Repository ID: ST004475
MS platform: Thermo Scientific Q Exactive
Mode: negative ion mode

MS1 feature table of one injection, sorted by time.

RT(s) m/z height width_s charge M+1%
64 162.934 7.0e4 4 - -
64 161.936 2.9e5 5 - -
64 204.942 7.6e4 4 - -
64 100.926 4.3e4 4 - -
64 141.928 3.6e4 3 - -
64 116.969 3.3e4 3 - -
65 143.916 2.2e5 5 - -
65 142.925 1.5e5 5 - -
65 134.895 6.4e4 4 - -
65 203.946 3.5e4 4 - -
66 91.022 2.5e5 2 - -
66 168.013 4.4e4 3 - -
66 124.984 3.9e4 4 - -
66 114.934 1.3e5 8 - -
66 626.271 7.8e4 3 - -
66 118.927 7.0e4 7 - -
66 156.945 6.9e4 5 - -
66 115.921 5.2e4 5 - -
67 117.929 2.8e5 8 - -
67 672.149 2.2e5 3 - -
67 157.872 4.8e4 5 - -
67 598.130 2.2e5 3 - -
67 484.305 1.5e5 5 - -
67 524.111 1.3e5 3 - -
67 464.303 1.0e5 3 - -
67 746.168 1.0e5 2 - -
67 865.502 1.0e5 3 - -
67 534.302 7.5e4 3 - -
68 443.247 2.1e5 7 - -
68 655.421 2.0e5 7 1 35
68 483.222 1.9e5 4 - -
68 433.140 1.2e5 7 - -
68 283.111 9.8e4 3 - -
68 482.225 7.3e4 3 - -
68 420.330 3.2e5 7 - -
68 150.009 2.8e5 6 - -
68 242.056 2.0e5 7 - -
68 395.244 1.8e5 7 - -
68 543.082 1.7e5 4 - -
68 436.272 1.6e5 10 - -
68 671.107 1.6e5 5 - -
68 507.085 1.5e5 5 - -
68 484.213 1.2e5 4 - -
68 479.338 9.9e4 4 - -
68 669.175 9.8e4 3 - -
68 92.022 9.7e4 5 - -
68 379.197 9.2e4 7 - -
68 317.072 8.9e4 4 - -
68 196.011 8.7e4 4 - -
68 400.306 8.5e4 4 - -
68 173.025 7.5e4 3 - -
69 455.191 3.6e5 3 - -
69 250.145 3.4e5 7 - -
69 607.094 2.9e5 5 - -
69 74.990 2.8e5 6 - -
69 316.075 2.1e5 7 - -
69 451.306 1.8e5 7 - -
69 670.541 1.0e5 3 - -
69 613.112 9.7e4 2 - -
69 93.019 8.1e4 4 - -
69 100.737 7.7e4 5 - -
70 427.287 3.6e5 6 - -
70 672.138 3.1e5 3 - -
70 507.030 2.4e5 5 - -
70 722.599 1.8e5 6 - -
70 445.084 1.6e5 3 - -
70 279.163 1.5e5 6 - -
70 581.049 1.2e5 5 - -
70 669.163 1.2e5 3 - -
70 226.007 1.2e5 14 - -
70 265.075 2.9e5 10 - -
70 413.272 2.6e5 6 - -
70 866.589 2.5e5 3 - -
70 389.077 2.2e5 6 - -
70 167.020 1.9e5 7 - -
70 164.973 1.7e5 6 - -
70 868.606 1.6e5 3 - -
70 309.174 1.6e5 3 - -
70 455.318 1.5e5 5 - -
70 367.358 1.4e5 4 - -
70 352.213 1.3e5 6 - -
70 479.069 1.3e5 2 - -
70 685.543 1.3e5 7 - -
70 404.301 1.3e5 6 - -
70 421.227 1.3e5 3 - -
70 463.095 1.2e5 2 - -
70 293.179 1.2e5 5 - -
70 237.150 9.3e4 6 - -
70 493.085 9.1e4 3 - -
71 433.012 3.4e5 5 - -
71 864.576 2.5e5 5 - -
71 375.025 2.2e5 5 - -
71 461.312 2.0e5 5 - -
71 449.043 1.7e5 5 - -
71 713.574 1.0e5 3 - -
71 243.053 9.3e4 4 - -
71 415.288 3.2e5 7 - -
71 357.014 2.5e5 6 - -
71 376.271 2.1e5 6 - -
71 443.319 1.9e5 6 - -
